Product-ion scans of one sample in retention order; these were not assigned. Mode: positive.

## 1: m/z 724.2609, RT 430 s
241.1966 | 3
253.1046 | 3
281.0814 | 2
301.1478 | 2
333.0397 | 4
334.0301 | 4
337.1038 | 2
338.3384 | 2
341.0357 | 2
350.0564 | 3
359.0543 | 4
395.8971 | 2
399.0802 | 7
401.0717 | 4
413.3201 | 2
415.1082 | 8
417.1127 | 2
435.1112 | 2
436.1622 | 2
555.0798 | 4
605.2719 | 4
613.1436 | 3
627.1613 | 6
628.1523 | 3
630.1719 | 3
653.1495 | 3
667.1971 | 17
668.1976 | 6
669.1979 | 6
683.2315 | 100
684.2368 | 32
685.2276 | 36
686.2255 | 9
695.4246 | 2
722.3680 | 3
724.2561 | 2

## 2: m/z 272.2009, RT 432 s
130.0766 | 5
134.0981 | 4
145.0525 | 7
147.0708 | 5
158.0876 | 4
159.0678 | 31
160.0751 | 6
161.0789 | 5
162.0491 | 6
168.0811 | 15
172.0795 | 12
173.0811 | 8
174.0972 | 3
175.0645 | 5
177.0532 | 3
184.0751 | 26
185.0804 | 35
186.0658 | 2
187.1153 | 4
188.0669 | 5
198.0895 | 5
200.0922 | 6
204.0571 | 5
227.1185 | 4
268.3041 | 4
269.9458 | 3
270.1879 | 33
272.1989 | 100

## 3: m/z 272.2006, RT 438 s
130.0770 | 5
146.0604 | 5
147.0677 | 7
157.0920 | 4
158.0601 | 6
159.0704 | 42
160.0685 | 4
168.0820 | 9
172.0761 | 31
173.0711 | 4
175.0603 | 11
176.0740 | 9
183.1013 | 4
184.0747 | 22
185.0855 | 12
186.0815 | 15
187.0898 | 11
188.0725 | 9
189.0829 | 5
198.1023 | 4
202.0778 | 5
227.0905 | 4
239.0686 | 3
241.0437 | 5
270.1844 | 40
272.2014 | 100

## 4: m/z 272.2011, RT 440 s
95.0348 | 5
130.0481 | 3
131.0750 | 6
139.0596 | 6
147.0638 | 4
159.0709 | 31
160.0726 | 17
168.0788 | 4
169.0885 | 10
172.0743 | 28
174.0560 | 7
175.0669 | 12
184.0752 | 30
185.0831 | 36
186.0845 | 20
188.0736 | 4
198.0898 | 6
199.0960 | 5
210.1026 | 7
212.0823 | 4
214.0848 | 5
270.1858 | 62
272.2011 | 100

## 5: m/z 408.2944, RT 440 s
126.0375 | 100
128.0250 | 5
184.8822 | 8
211.0923 | 8
288.1955 | 9
360.3250 | 13
376.3124 | 7
406.2174 | 7
406.3546 | 9
408.2971 | 76

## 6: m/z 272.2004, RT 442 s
91.0446 | 4
130.0693 | 4
145.0526 | 3
146.0548 | 3
159.0696 | 45
160.0717 | 7
162.0511 | 5
170.0588 | 4
172.0760 | 23
173.0860 | 5
175.0573 | 5
176.0623 | 3
183.0744 | 5
184.0737 | 34
184.7947 | 3
185.0831 | 6
186.0910 | 10
188.0670 | 6
200.0738 | 7
213.1243 | 3
225.1441 | 4
258.0982 | 3
270.1834 | 40
270.3230 | 3
272.2011 | 100

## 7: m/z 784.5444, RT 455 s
122.0968 | 100
123.0939 | 13
124.0913 | 10
237.9155 | 7
317.9337 | 7
320.2907 | 5
428.2375 | 4
439.2493 | 5
440.2241 | 6
441.1143 | 4
452.7973 | 5
495.2535 | 12
551.3171 | 6
551.8781 | 5
553.3165 | 5
607.3897 | 8
609.3795 | 6
686.4435 | 7

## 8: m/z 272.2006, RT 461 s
146.0568 | 6
159.0700 | 25
162.0513 | 4
168.0782 | 6
172.0782 | 14
173.0834 | 15
175.0647 | 10
183.0315 | 4
183.9948 | 2
184.0757 | 41
185.0860 | 15
186.0652 | 9
187.1021 | 5
189.9424 | 4
226.1592 | 6
270.1868 | 63
272.2024 | 100

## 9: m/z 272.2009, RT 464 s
144.0803 | 4
147.0641 | 3
152.1471 | 5
159.0660 | 32
160.0742 | 5
167.0809 | 4
168.0838 | 4
172.0726 | 8
173.0811 | 2
175.0654 | 14
184.0768 | 34
185.0867 | 19
186.0879 | 5
187.0993 | 5
188.0683 | 3
198.0935 | 6
200.0721 | 4
201.0831 | 4
212.1406 | 5
214.1194 | 5
270.1868 | 52
272.2045 | 100

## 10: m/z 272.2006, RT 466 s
134.0765 | 5
154.0630 | 4
158.0521 | 4
159.0718 | 26
160.0800 | 11
168.0821 | 7
172.0793 | 33
173.0817 | 13
175.0663 | 20
184.0738 | 30
185.0864 | 15
186.0860 | 23
188.0856 | 3
200.0983 | 5
214.0845 | 6
227.1673 | 4
270.1903 | 33
270.6973 | 2
272.1993 | 100

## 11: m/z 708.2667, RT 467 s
265.1103 | 2
299.0288 | 13
301.0229 | 3
317.0363 | 4
319.0288 | 4
333.0577 | 5
335.0348 | 2
361.0484 | 2
383.0850 | 8
384.0811 | 3
399.0792 | 4
409.1035 | 2
415.1009 | 4
417.1282 | 4
433.1209 | 5
434.1179 | 4
461.0637 | 4
463.0494 | 4
595.1392 | 5
611.1732 | 3
613.1687 | 3
651.2071 | 13
652.2200 | 6
653.2059 | 7
667.2373 | 100
667.7368 | 4
668.2401 | 40
668.7239 | 2
669.2363 | 43
670.2364 | 11
671.2191 | 8
672.2028 | 2
685.2472 | 6
686.2466 | 3
687.2473 | 3

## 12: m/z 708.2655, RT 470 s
135.0076 | 4
173.1315 | 4
234.0681 | 4
271.2146 | 3
279.1113 | 6
299.0284 | 8
317.0409 | 7
318.0370 | 3
320.0521 | 4
333.0382 | 9
380.2033 | 5
383.0896 | 12
400.0775 | 3
411.1079 | 4
415.1067 | 5
416.0466 | 4
417.1358 | 5
418.2728 | 4
433.1104 | 11
435.1340 | 6
463.0635 | 5
539.0625 | 4
540.0693 | 4
613.1599 | 4
651.2009 | 9
652.2175 | 4
653.2111 | 12
654.2130 | 4
667.2370 | 100
667.7209 | 7
668.2399 | 26
669.2309 | 44
670.2283 | 11
671.2031 | 7
685.2283 | 6
686.2504 | 4

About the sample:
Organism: Pseudomonas aeruginosa
Mass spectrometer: microTOF LC
Study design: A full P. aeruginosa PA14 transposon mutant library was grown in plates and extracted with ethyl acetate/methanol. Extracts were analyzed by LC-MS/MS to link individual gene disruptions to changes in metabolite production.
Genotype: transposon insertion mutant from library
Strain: PA14
Extract: ethyl acetate/methanol
Dataset: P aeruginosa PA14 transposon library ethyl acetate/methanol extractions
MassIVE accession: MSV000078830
